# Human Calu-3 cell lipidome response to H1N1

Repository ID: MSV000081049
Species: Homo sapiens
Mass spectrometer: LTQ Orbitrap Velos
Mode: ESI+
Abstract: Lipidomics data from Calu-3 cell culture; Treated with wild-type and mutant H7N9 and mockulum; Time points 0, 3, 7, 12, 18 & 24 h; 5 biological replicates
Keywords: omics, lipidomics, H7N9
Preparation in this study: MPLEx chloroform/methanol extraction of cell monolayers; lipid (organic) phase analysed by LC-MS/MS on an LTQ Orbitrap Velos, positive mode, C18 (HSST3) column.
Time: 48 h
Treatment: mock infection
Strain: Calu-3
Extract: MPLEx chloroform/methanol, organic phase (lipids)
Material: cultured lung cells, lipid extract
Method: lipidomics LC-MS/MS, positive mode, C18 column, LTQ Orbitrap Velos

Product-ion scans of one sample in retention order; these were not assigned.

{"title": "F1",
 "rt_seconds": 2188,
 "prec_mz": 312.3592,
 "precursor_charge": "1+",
 "moz": [159.1280, 228.1180, 234.1917, 238.1782, 252.0997, 253.0203, 267.0977, 276.2084, 294.2384, 295.2452],
 "intensity": [147, 285, 175, 417, 160, 201, 373, 769, 1000, 661]}

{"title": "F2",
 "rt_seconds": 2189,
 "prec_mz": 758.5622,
 "moz": [183.9890, 281.0302, 429.0659, 503.1741, 504.1566, 520.5356, 617.6034, 699.6210, 740.5634, 741.4751],
 "intensity": [1000, 372, 183, 461, 86, 74, 81, 120, 285, 136]}

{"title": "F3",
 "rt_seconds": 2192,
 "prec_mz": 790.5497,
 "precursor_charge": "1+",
 "moz": [462.3224, 485.1038, 591.4056, 605.6155, 649.6961, 705.2432, 731.6086, 772.8145],
 "intensity": [100, 44, 59, 1000, 52, 66, 129, 64]}

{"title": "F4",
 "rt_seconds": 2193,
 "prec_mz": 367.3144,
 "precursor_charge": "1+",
 "moz": [281.7624, 307.0264, 308.9681, 311.2721, 325.0435, 331.4008, 339.9928, 349.2920, 350.2163],
 "intensity": [41, 92, 1000, 41, 47, 68, 393, 353, 69]}

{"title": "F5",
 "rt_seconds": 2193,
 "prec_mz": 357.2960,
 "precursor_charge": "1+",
 "moz": [115.0376, 227.9224, 267.9643, 287.0041, 316.8541, 317.8536, 326.8492],
 "intensity": [375, 156, 361, 92, 1000, 47, 238]}

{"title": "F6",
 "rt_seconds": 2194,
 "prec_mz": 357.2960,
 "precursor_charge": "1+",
 "moz": [113.1439, 114.9826, 133.0223, 227.1493, 245.1550, 339.1886, 340.1464],
 "intensity": [86, 252, 145, 164, 1000, 140, 59]}

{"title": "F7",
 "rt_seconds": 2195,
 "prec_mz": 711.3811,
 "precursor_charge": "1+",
 "moz": [565.0635, 626.1088, 635.4915, 651.1493, 652.6567, 653.4198, 667.1279, 692.5670, 693.6096, 694.5427],
 "intensity": [98, 135, 120, 184, 142, 1000, 88, 94, 307, 127]}

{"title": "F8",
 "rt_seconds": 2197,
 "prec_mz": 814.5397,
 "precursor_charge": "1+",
 "moz": [208.0161, 368.9984, 629.6262, 673.7346, 716.6162, 727.6055, 755.5762, 796.5603, 797.5540, 814.5480],
 "intensity": [222, 206, 387, 284, 219, 224, 461, 232, 551, 1000]}

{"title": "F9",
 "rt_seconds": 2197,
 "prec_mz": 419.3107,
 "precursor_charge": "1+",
 "moz": [109.1000, 117.0681, 149.0214, 164.9184, 184.2086, 189.1807, 234.8689, 261.0219, 294.9679, 399.8276],
 "intensity": [84, 121, 1000, 54, 51, 49, 50, 42, 65, 47]}

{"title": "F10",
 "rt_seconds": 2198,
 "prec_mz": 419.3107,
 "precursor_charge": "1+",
 "moz": [127.1339, 148.9986, 265.2965, 275.1051, 293.2062, 359.3837, 401.2776, 402.2816],
 "intensity": [395, 126, 80, 1000, 567, 53, 270, 175]}

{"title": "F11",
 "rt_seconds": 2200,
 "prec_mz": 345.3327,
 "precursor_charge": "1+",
 "moz": [75.0154, 93.0337, 253.2464, 309.2583, 327.2785, 328.2672],
 "intensity": [167, 709, 94, 44, 1000, 47]}

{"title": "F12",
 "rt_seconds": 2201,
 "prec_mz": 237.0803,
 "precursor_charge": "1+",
 "moz": [116.9667, 134.9770, 195.0337, 237.0805],
 "intensity": [792, 107, 1000, 70]}

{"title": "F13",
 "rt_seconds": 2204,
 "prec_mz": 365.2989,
 "moz": [95.0845, 109.1001, 123.1153, 160.9708, 185.0395, 203.0489, 310.2289, 329.2432, 347.3270, 365.2982],
 "intensity": [12, 15, 13, 7, 8, 16, 7, 7, 11, 1000]}

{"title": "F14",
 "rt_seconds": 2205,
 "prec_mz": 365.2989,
 "moz": [169.1117, 205.2104, 249.1667, 299.2966, 305.2529, 307.2866, 319.3238, 342.9470, 347.2324, 348.0889],
 "intensity": [49, 51, 68, 51, 137, 57, 90, 52, 1000, 203]}

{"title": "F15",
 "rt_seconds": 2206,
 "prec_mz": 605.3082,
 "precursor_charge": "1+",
 "moz": [95.0844, 161.0940, 225.0645, 269.1267, 279.1109, 281.1265, 335.1729, 337.1883, 399.1433, 605.3072],
 "intensity": [9, 11, 103, 95, 43, 22, 43, 59, 204, 1000]}

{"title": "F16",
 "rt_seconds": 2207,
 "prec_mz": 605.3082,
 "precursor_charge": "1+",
 "moz": [225.1103, 269.0725, 279.0891, 335.1686, 337.1610, 399.1773],
 "intensity": [135, 130, 79, 70, 163, 1000]}

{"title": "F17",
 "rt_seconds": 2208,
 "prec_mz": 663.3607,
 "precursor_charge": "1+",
 "moz": [184.0708, 185.0749, 399.1389, 495.2580, 527.2938, 551.3198, 605.3063],
 "intensity": [669, 55, 51, 250, 123, 183, 1000]}

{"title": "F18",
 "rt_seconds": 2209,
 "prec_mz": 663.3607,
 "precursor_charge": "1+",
 "moz": [551.3820, 605.3611, 607.3864, 645.3282],
 "intensity": [46, 1000, 284, 76]}

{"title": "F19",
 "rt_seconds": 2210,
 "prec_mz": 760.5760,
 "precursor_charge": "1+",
 "moz": [183.9688, 281.0421, 283.0568, 504.3150, 505.1816, 575.6315, 619.5397, 725.2827, 742.5769, 743.5165],
 "intensity": [1000, 64, 52, 44, 73, 89, 57, 223, 317, 104]}

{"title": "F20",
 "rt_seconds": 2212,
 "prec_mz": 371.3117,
 "moz": [128.9604, 146.9634, 194.9795, 241.0809, 259.1153, 328.9295, 353.2048, 355.0507],
 "intensity": [204, 203, 76, 306, 1000, 312, 120, 464]}

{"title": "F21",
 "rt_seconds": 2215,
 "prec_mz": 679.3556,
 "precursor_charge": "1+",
 "moz": [128.9518, 133.0843, 150.1255, 155.0687, 184.0707, 185.0743, 247.2028, 292.2352, 437.4018, 621.2977],
 "intensity": [85, 159, 51, 61, 1000, 80, 56, 65, 57, 125]}

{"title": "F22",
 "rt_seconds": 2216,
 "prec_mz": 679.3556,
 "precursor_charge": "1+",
 "moz": [184.0651, 547.4513, 594.3307, 606.4344, 619.5253, 621.4232, 626.5250, 661.5080, 662.5812, 673.6282],
 "intensity": [208, 92, 121, 113, 149, 880, 137, 738, 1000, 181]}

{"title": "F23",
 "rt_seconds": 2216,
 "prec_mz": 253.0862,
 "moz": [108.9252, 116.9665, 132.9614, 150.9533, 168.9818, 193.0004, 195.0333, 211.0274, 229.9202, 239.9164],
 "intensity": [482, 367, 195, 138, 1000, 123, 294, 134, 385, 112]}

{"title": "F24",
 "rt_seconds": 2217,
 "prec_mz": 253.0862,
 "moz": [135.1286, 137.1017, 169.0631, 177.1942, 193.0645, 195.0739, 207.1819, 211.0025, 217.2377, 235.1313],
 "intensity": [67, 95, 93, 80, 384, 1000, 186, 773, 134, 856]}

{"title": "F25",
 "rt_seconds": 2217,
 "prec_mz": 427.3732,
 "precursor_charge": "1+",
 "moz": [101.0585, 111.0427, 129.0530, 147.0635, 269.2067, 385.3109],
 "intensity": [542, 1000, 663, 63, 77, 89]}

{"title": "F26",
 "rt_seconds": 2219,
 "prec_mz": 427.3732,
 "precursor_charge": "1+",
 "moz": [110.9665, 128.9827, 269.1492, 287.1837, 367.2074, 409.3561, 410.3329],
 "intensity": [45, 140, 1000, 223, 43, 48, 52]}

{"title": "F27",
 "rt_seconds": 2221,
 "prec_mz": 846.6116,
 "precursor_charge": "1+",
 "moz": [283.1617, 605.5890, 661.6801, 745.7145, 759.6255, 787.5452, 788.3352, 803.6145, 810.6984, 828.6956],
 "intensity": [98, 70, 1000, 64, 207, 302, 76, 119, 146, 621]}

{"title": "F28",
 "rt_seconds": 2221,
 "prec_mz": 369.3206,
 "moz": [324.3224, 327.0739, 369.3199],
 "intensity": [1000, 509, 975]}

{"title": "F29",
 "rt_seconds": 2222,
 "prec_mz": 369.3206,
 "moz": [179.1401, 309.0991, 313.2370, 324.3065, 325.2604, 327.0182, 328.1253, 333.2968, 351.2089, 352.2369],
 "intensity": [103, 133, 114, 1000, 121, 700, 116, 116, 708, 141]}

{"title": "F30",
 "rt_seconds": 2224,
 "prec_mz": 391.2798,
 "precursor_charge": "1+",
 "moz": [71.1009, 113.0472, 148.9320, 166.9347, 260.9521, 279.0950],
 "intensity": [65, 307, 872, 210, 224, 1000]}

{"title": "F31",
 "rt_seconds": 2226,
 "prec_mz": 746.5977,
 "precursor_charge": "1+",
 "moz": [183.9859, 508.5097, 547.3892, 605.6831, 687.4954, 728.7498, 729.6343],
 "intensity": [1000, 45, 71, 262, 44, 133, 139]}

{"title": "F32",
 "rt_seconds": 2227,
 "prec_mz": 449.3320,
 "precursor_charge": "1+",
 "moz": [255.1460, 389.1949, 390.0240, 393.2465, 403.3120, 405.0291, 407.6827, 422.1441, 431.3592, 432.3654],
 "intensity": [127, 191, 109, 139, 123, 206, 149, 145, 1000, 163]}

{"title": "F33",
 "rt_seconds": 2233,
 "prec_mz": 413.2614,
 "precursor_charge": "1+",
 "moz": [129.0701, 255.1996, 269.2556, 273.2467, 301.1213, 313.2421, 353.1328, 377.3337, 395.3095, 396.2931],
 "intensity": [225, 787, 695, 169, 1000, 223, 238, 151, 839, 396]}

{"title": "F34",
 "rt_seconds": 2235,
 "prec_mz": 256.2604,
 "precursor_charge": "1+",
 "moz": [137.1343, 182.0784, 196.1410, 210.1774, 211.9115, 214.1451, 220.2743, 221.1576, 238.1850, 239.1365],
 "intensity": [67, 86, 67, 80, 131, 78, 213, 65, 1000, 502]}

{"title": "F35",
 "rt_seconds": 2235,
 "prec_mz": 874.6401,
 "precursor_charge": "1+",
 "moz": [97.0136, 109.8671, 184.0708, 220.2202, 286.9884, 388.2990, 615.0168, 781.4435, 787.4188, 789.4575],
 "intensity": [60, 67, 1000, 61, 85, 61, 67, 85, 135, 539]}

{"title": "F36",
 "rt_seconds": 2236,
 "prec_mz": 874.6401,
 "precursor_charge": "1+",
 "moz": [590.1128, 689.6517, 690.2812, 787.4399, 789.5791, 811.4740, 812.3734, 814.5527, 815.5894, 856.6124],
 "intensity": [64, 1000, 53, 248, 578, 51, 46, 62, 81, 168]}

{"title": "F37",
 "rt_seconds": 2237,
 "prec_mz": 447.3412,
 "moz": [141.1394, 255.2817, 289.2223, 307.3119, 313.3800, 375.6815, 387.0770, 429.3069, 430.3925, 431.1773],
 "intensity": [469, 275, 469, 249, 430, 144, 172, 1000, 229, 834]}

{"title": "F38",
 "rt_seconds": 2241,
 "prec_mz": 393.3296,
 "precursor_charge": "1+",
 "moz": [113.1269, 148.9930, 150.0436, 151.0639, 279.9914, 281.1261, 333.0915, 335.2108, 375.2231, 376.2785],
 "intensity": [217, 284, 315, 334, 771, 495, 280, 207, 1000, 181]}

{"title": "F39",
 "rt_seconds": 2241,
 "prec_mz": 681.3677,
 "moz": [184.0707, 262.2502, 621.3017],
 "intensity": [263, 103, 1000]}

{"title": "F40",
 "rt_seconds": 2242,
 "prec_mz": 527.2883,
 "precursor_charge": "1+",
 "moz": [105.0353, 123.0456, 143.0504, 161.0606, 175.0761, 175.1125, 259.0878, 289.0979, 321.1240, 395.2115],
 "intensity": [252, 472, 328, 735, 278, 343, 403, 1000, 312, 732]}

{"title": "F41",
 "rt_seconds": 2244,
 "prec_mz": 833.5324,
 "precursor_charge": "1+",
 "moz": [184.0705, 185.0740, 219.1713, 746.4672],
 "intensity": [1000, 121, 122, 171]}

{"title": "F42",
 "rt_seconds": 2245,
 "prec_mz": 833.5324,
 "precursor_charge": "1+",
 "moz": [184.1222, 355.1630, 356.0452, 592.4258, 615.4651, 746.5930, 773.4866, 804.5526, 815.6403, 816.5052],
 "intensity": [211, 200, 194, 375, 204, 1000, 182, 155, 350, 234]}

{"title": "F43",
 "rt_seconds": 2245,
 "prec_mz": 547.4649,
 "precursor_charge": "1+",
 "moz": [93.0688, 95.0844, 97.1001, 107.0842, 109.0998, 111.1154, 121.0996, 123.1152, 135.1150, 149.1302],
 "intensity": [371, 1000, 439, 310, 704, 159, 996, 317, 686, 308]}

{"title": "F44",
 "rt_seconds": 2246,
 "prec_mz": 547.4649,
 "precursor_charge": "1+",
 "moz": [209.1112, 237.1590, 265.2340, 489.2249, 506.5574, 511.4006, 515.2037, 529.4047, 530.3703, 531.4245],
 "intensity": [142, 414, 155, 106, 99, 108, 98, 757, 1000, 112]}

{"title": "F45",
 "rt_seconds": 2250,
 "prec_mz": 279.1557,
 "moz": [95.0844, 109.1003, 121.0995, 123.1155, 135.1142, 149.0213, 223.0488, 261.2171],
 "intensity": [195, 166, 155, 88, 119, 1000, 99, 259]}

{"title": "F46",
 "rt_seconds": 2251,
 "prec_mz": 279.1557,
 "moz": [148.9950, 151.1141, 165.1949, 167.0471, 205.1146, 219.0153, 221.0759, 235.1435, 243.1113, 261.1176],
 "intensity": [219, 61, 72, 245, 1000, 61, 53, 61, 166, 554]}

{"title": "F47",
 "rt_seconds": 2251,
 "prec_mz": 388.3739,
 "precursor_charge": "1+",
 "moz": [91.0533, 117.9989, 119.0834, 130.1609, 132.8805, 133.0840, 134.9231, 177.1090, 206.9750, 296.3268],
 "intensity": [370, 168, 311, 136, 130, 887, 139, 204, 170, 1000]}

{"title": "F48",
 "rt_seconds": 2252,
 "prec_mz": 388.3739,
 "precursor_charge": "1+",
 "moz": [225.9631, 370.3542, 371.3402, 372.2444],
 "intensity": [44, 165, 1000, 43]}

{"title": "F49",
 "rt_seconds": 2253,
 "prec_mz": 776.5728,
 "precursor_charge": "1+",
 "moz": [184.0876, 185.2249, 238.1531, 485.2636, 591.6654, 678.9287, 717.7107, 733.7100, 758.6029, 759.6642],
 "intensity": [1000, 66, 58, 63, 352, 89, 76, 135, 672, 85]}

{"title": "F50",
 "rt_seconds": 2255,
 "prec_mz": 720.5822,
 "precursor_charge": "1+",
 "moz": [184.0081, 364.1795, 605.6457, 621.4476, 660.5364, 702.7126, 703.6366, 720.5812],
 "intensity": [1000, 58, 126, 223, 60, 117, 78, 220]}

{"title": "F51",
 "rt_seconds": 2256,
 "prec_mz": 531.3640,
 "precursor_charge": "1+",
 "moz": [446.2111, 447.1275, 449.1200, 471.0901, 473.3842, 488.2506, 495.1104, 496.4648, 513.2819, 514.1245],
 "intensity": [485, 260, 250, 932, 241, 605, 238, 360, 1000, 326]}

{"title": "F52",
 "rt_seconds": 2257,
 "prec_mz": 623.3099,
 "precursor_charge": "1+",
 "moz": [147.1148, 148.1183, 244.9945, 296.1089, 378.0906, 379.0927, 433.1486, 434.1516, 435.1542, 623.3091],
 "intensity": [16, 11, 13, 9, 14, 12, 39, 115, 119, 1000]}

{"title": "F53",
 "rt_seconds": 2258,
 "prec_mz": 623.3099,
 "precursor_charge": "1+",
 "moz": [272.1447, 335.1682, 336.1091, 433.2508, 434.1503, 435.1318, 510.1958, 511.1471, 566.2966, 567.2335],
 "intensity": [91, 58, 119, 81, 203, 197, 156, 348, 282, 1000]}

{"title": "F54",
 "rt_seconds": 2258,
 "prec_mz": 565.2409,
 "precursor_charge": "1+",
 "moz": [159.0784, 215.1401, 223.0488, 271.2020, 279.1108, 335.1728, 377.0867, 453.1170, 509.1781, 565.2397],
 "intensity": [141, 404, 772, 505, 729, 263, 153, 614, 1000, 466]}

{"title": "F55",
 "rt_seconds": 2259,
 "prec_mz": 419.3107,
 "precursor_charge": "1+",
 "moz": [167.1672, 195.0881, 237.0320, 275.1250, 293.1325, 305.1990, 345.3156, 359.3238, 401.3967, 402.3363],
 "intensity": [185, 183, 110, 1000, 440, 95, 119, 379, 746, 168]}

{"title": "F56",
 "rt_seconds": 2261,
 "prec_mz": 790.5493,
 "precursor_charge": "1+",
 "moz": [184.0088, 451.2721, 605.5785, 670.6931, 703.5833, 730.5452, 731.6041, 747.6548, 772.4863, 773.5549],
 "intensity": [211, 75, 1000, 74, 97, 98, 657, 121, 278, 81]}

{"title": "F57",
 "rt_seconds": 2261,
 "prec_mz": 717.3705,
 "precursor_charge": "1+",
 "moz": [101.0587, 115.0740, 163.1094, 177.0883, 179.1034, 184.0707, 185.0736, 217.1555, 219.1712, 660.3383],
 "intensity": [50, 64, 111, 72, 56, 549, 56, 190, 1000, 49]}

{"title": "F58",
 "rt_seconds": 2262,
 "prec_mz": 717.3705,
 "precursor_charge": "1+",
 "moz": [351.9685, 442.2533, 482.2550, 600.6788, 621.4839, 644.5187, 661.5342, 675.3890, 687.3683, 699.5945],
 "intensity": [226, 258, 398, 335, 411, 253, 365, 281, 453, 1000]}

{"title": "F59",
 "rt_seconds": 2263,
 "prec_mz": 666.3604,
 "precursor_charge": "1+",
 "moz": [621.3571],
 "intensity": [1000]}

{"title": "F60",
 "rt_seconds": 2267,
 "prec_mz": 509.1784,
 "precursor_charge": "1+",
 "moz": [223.0493, 241.0596, 279.1112, 297.1218, 397.0557, 453.1177, 509.1790],
 "intensity": [1000, 158, 254, 121, 167, 478, 374]}
